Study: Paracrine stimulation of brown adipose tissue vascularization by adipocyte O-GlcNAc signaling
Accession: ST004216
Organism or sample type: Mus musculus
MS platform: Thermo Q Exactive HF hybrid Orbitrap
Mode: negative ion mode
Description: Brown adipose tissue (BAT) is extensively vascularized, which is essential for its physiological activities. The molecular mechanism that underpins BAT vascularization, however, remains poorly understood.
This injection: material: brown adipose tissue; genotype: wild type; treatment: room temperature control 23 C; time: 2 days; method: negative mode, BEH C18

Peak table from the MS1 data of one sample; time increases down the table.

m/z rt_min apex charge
391.225 9.82 2.8e4 -
146.966 9.82 2.7e4 -
503.316 9.82 2.3e4 -
487.283 9.83 3.1e5 1
115.921 9.83 1.0e5 -
467.356 9.83 6.2e4 -
102.957 9.83 5.9e4 -
129.976 9.83 5.5e4 -
467.278 9.83 3.9e4 -
403.264 9.83 2.0e4 -
352.286 9.84 3.0e5 1
100.934 9.84 2.7e5 -
585.305 9.84 2.5e5 1
219.984 9.84 2.5e5 1
265.148 9.84 1.7e5 1
204.973 9.84 1.6e5 -
353.215 9.84 1.6e5 -
389.192 9.84 1.3e5 1
248.960 9.84 1.1e5 -
381.247 9.84 9.9e4 1
358.252 9.84 9.9e4 -
180.973 9.84 9.5e4 -
392.281 9.84 8.6e4 1
174.956 9.84 8.2e4 -
353.142 9.84 7.3e4 -
623.321 9.84 7.3e4 -
316.948 9.84 5.8e4 -
814.503 9.84 5.8e4 1
457.179 9.84 5.6e4 -
367.244 9.84 4.9e4 -
393.172 9.84 4.5e4 -
435.252 9.84 4.1e4 -
407.187 9.84 4.0e4 -
298.247 9.84 4.0e4 -
379.156 9.84 3.9e4 -
584.320 9.84 3.5e4 -
529.423 9.84 3.4e4 -
101.934 9.84 2.9e4 -
938.537 9.84 2.6e4 -
97.012 9.84 2.5e4 -
158.979 9.84 2.5e4 -
421.187 9.84 2.5e4 -
199.098 9.84 2.4e4 -
854.595 9.84 2.4e4 -
882.490 9.84 2.4e4 -
309.174 9.84 2.4e4 -
369.241 9.84 2.3e4 -
856.515 9.84 2.2e4 1
337.205 9.84 2.1e4 -
167.024 9.84 2.0e4 -
405.268 9.84 2.0e4 -
104.954 9.84 2.0e4 -
233.007 9.84 1.8e4 -
231.932 9.84 1.6e4 -
152.986 9.84 1.6e4 -
81.297 9.84 1.5e4 -
82.948 9.84 1.5e4 -
104.035 9.84 1.5e4 -
365.140 9.84 1.5e4 -
227.165 9.84 1.4e4 -
153.019 9.84 1.3e4 -
201.077 9.84 1.2e4 -
234.039 9.84 1.2e4 -
215.165 9.84 1.2e4 -
898.580 9.84 1.2e4 -
299.223 9.85 2.8e5 1
388.172 9.85 1.3e5 -
491.359 9.85 1.1e5 1
507.441 9.85 1.1e5 1
426.322 9.85 8.6e4 -
771.521 9.85 8.2e4 1
870.551 9.85 6.4e4 1
253.489 9.85 5.7e4 -
738.510 9.85 5.7e4 1
313.238 9.85 5.0e4 -
145.051 9.85 4.9e4 -
206.970 9.85 3.8e4 -
236.105 9.85 3.8e4 -
233.047 9.85 3.6e4 -
585.492 9.85 3.4e4 -
160.098 9.85 3.2e4 -
341.207 9.85 2.4e4 -
339.291 9.85 2.4e4 -
450.315 9.85 2.3e4 -
832.608 9.85 2.0e4 -
118.051 9.85 2.0e4 -
343.995 9.85 2.0e4 -
852.579 9.85 1.9e4 -
508.304 9.85 1.8e4 -
146.082 9.85 1.6e4 -
187.134 9.85 1.6e4 -
180.034 9.85 1.4e4 -
193.035 9.85 1.3e4 -
154.051 9.85 1.2e4 -
213.150 9.85 1.2e4 -
168.949 9.85 1.2e4 -
361.163 9.85 1.2e4 -
260.015 9.85 1.1e4 -
165.979 9.86 1.6e5 1
505.254 9.86 1.5e5 -
